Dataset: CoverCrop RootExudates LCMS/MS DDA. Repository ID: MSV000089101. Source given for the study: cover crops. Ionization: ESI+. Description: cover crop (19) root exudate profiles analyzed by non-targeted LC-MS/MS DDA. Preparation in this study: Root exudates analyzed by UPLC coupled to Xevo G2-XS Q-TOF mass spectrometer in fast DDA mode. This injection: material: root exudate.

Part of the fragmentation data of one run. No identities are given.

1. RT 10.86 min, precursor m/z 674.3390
89.063 [9]
97.104 [3]
105.068 [10]
105.076 [13]
163.129 [4]
164.108 [4]
197.131 [5]
199.124 [6]
221.135 [4]
225.119 [4]
329.192 [8]
374.191 [7]
385.177 [4]
398.256 [6]
435.258 [5]
494.318 [7]
552.398 [5]
574.100 [4]
582.348 [4]
588.873 [7]
622.311 [4]
629.763 [4]
631.366 [4]
634.337 [4]
639.426 [5]
644.841 [4]
644.887 [9]
645.358 [8]
652.324 [10]
652.833 [35]
653.333 [15]
674.338 [100]

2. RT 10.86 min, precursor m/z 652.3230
89.064 [19]
105.071 [75]
118.017 [18]
133.092 [46]
175.096 [15]
209.107 [18]
212.014 [19]
221.137 [14]
233.070 [14]
243.087 [17]
290.361 [20]
305.098 [14]
315.204 [39]
380.933 [18]
383.231 [14]
385.195 [16]
439.168 [18]
468.872 [15]
511.094 [56]
511.386 [25]
511.415 [15]
512.431 [18]
532.190 [13]
586.150 [15]
611.133 [14]
616.532 [15]
622.327 [66]
622.825 [27]
622.848 [38]
623.333 [44]
630.312 [100]
630.818 [62]
634.876 [59]
641.960 [30]

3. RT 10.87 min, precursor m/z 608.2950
89.064 [28]
105.070 [100]
105.078 [52]
117.053 [11]
117.093 [12]
124.084 [16]
131.088 [11]
168.116 [11]
175.091 [10]
186.085 [13]
216.077 [11]
223.114 [17]
225.133 [16]
269.155 [24]
279.113 [18]
385.182 [16]
410.909 [14]
411.200 [12]
459.217 [12]
467.187 [15]
528.229 [19]
551.343 [41]
551.908 [12]
578.331 [43]
578.821 [12]
586.286 [52]
586.310 [12]
586.801 [12]
591.303 [12]
608.300 [56]

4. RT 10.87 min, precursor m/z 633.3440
86.061 [7]
105.071 [100]
121.070 [11]
144.078 [8]
166.091 [24]
226.131 [7]
234.110 [8]
271.162 [17]
272.118 [7]
316.224 [8]
353.236 [7]
385.190 [7]
386.197 [12]
414.122 [7]
502.211 [10]
511.104 [7]
519.344 [20]
551.273 [7]
553.327 [10]
578.362 [12]
580.344 [9]
600.318 [22]
600.362 [8]
600.802 [9]
600.828 [44]
601.837 [7]
615.450 [20]
633.343 [57]

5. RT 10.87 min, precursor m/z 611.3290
105.070 [100]
105.078 [26]
106.067 [9]
115.074 [7]
144.080 [7]
147.042 [7]
148.010 [7]
157.125 [8]
337.162 [8]
385.169 [19]
386.186 [9]
430.264 [8]
441.253 [11]
463.293 [10]
505.808 [7]
514.962 [9]
530.405 [7]
558.807 [7]
570.265 [14]
578.311 [20]
578.804 [12]
584.001 [15]
588.312 [15]
611.325 [69]

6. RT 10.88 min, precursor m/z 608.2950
69.034 [14]
103.054 [19]
105.067 [25]
105.073 [100]
115.079 [22]
133.086 [14]
151.111 [14]
210.114 [29]
225.127 [44]
267.182 [21]
331.221 [13]
353.180 [13]
521.113 [26]
525.780 [15]
537.335 [18]
542.775 [14]
549.671 [52]
559.373 [45]
567.302 [25]
568.322 [16]
578.311 [15]
578.823 [59]
579.827 [15]
586.315 [14]
591.081 [15]
592.356 [17]
594.345 [20]

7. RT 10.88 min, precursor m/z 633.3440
85.100 [12]
89.063 [25]
105.070 [100]
133.084 [10]
151.078 [10]
164.980 [12]
173.105 [10]
175.038 [15]
193.118 [10]
212.067 [29]
223.019 [15]
236.172 [13]
270.045 [10]
311.254 [11]
325.206 [11]
355.285 [24]
391.144 [19]
475.321 [10]
485.284 [13]
500.375 [11]
503.980 [12]
534.285 [16]
547.189 [9]
550.088 [17]
574.173 [20]
600.312 [19]
600.332 [44]
600.815 [28]
601.335 [10]
616.448 [20]
617.434 [11]
618.704 [10]

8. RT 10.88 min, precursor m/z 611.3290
79.050 [6]
105.069 [44]
105.074 [35]
106.078 [12]
112.110 [6]
117.089 [5]
122.064 [5]
133.085 [7]
197.228 [9]
239.148 [7]
247.094 [6]
267.998 [6]
282.058 [9]
353.174 [6]
356.680 [8]
365.274 [9]
371.247 [5]
430.338 [6]
463.313 [18]
525.198 [6]
528.266 [8]
531.237 [5]
537.321 [6]
538.790 [7]
546.174 [6]
578.307 [56]
585.286 [8]
594.462 [6]
611.322 [100]

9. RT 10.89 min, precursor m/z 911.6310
168.073 [1]
563.368 [1]
571.413 [1]
620.888 [1]
688.897 [1]
695.645 [1]
729.133 [1]
759.496 [1]
775.673 [1]
811.843 [1]
829.879 [1]
830.942 [1]
911.625 [100]

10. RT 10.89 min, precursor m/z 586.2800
79.053 [36]
89.066 [42]
105.070 [100]
106.069 [29]
133.087 [41]
173.041 [33]
173.134 [29]
181.098 [33]
225.131 [33]
247.054 [33]
302.087 [31]
328.195 [71]
347.185 [29]
371.202 [38]
398.713 [41]
422.381 [39]
441.312 [43]
477.024 [29]
502.302 [29]
514.256 [33]
545.391 [28]
546.145 [37]
556.289 [68]
556.784 [57]
558.313 [54]
564.268 [49]
564.296 [68]
564.772 [34]

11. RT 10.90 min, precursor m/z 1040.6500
87.045 [7]
90.066 [11]
105.071 [11]
131.073 [14]
133.086 [10]
133.098 [7]
177.112 [11]
229.060 [7]
249.130 [7]
265.156 [8]
329.205 [14]
371.197 [7]
373.214 [10]
477.273 [13]
477.289 [7]
478.281 [7]
480.331 [7]
485.300 [7]
504.284 [8]
519.306 [7]
529.326 [7]
531.400 [7]
685.368 [15]
747.143 [8]
785.457 [10]
791.651 [10]
815.479 [7]
891.518 [7]
916.205 [7]
920.541 [12]
973.778 [7]
1015.460 [11]
1023.606 [100]
1024.605 [56]
1031.238 [9]
1032.304 [20]

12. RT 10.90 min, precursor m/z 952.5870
105.069 [2]
131.086 [3]
133.080 [2]
133.090 [8]
176.098 [3]
221.136 [2]
251.148 [3]
263.160 [3]
265.163 [2]
309.182 [3]
313.185 [3]
329.194 [13]
341.204 [2]
353.234 [2]
477.256 [3]
477.278 [3]
478.277 [2]
529.336 [2]
727.435 [4]
831.464 [2]
831.491 [7]
831.516 [3]
832.494 [7]
832.520 [6]
870.256 [2]
935.551 [36]
936.551 [14]
936.593 [2]
952.580 [100]
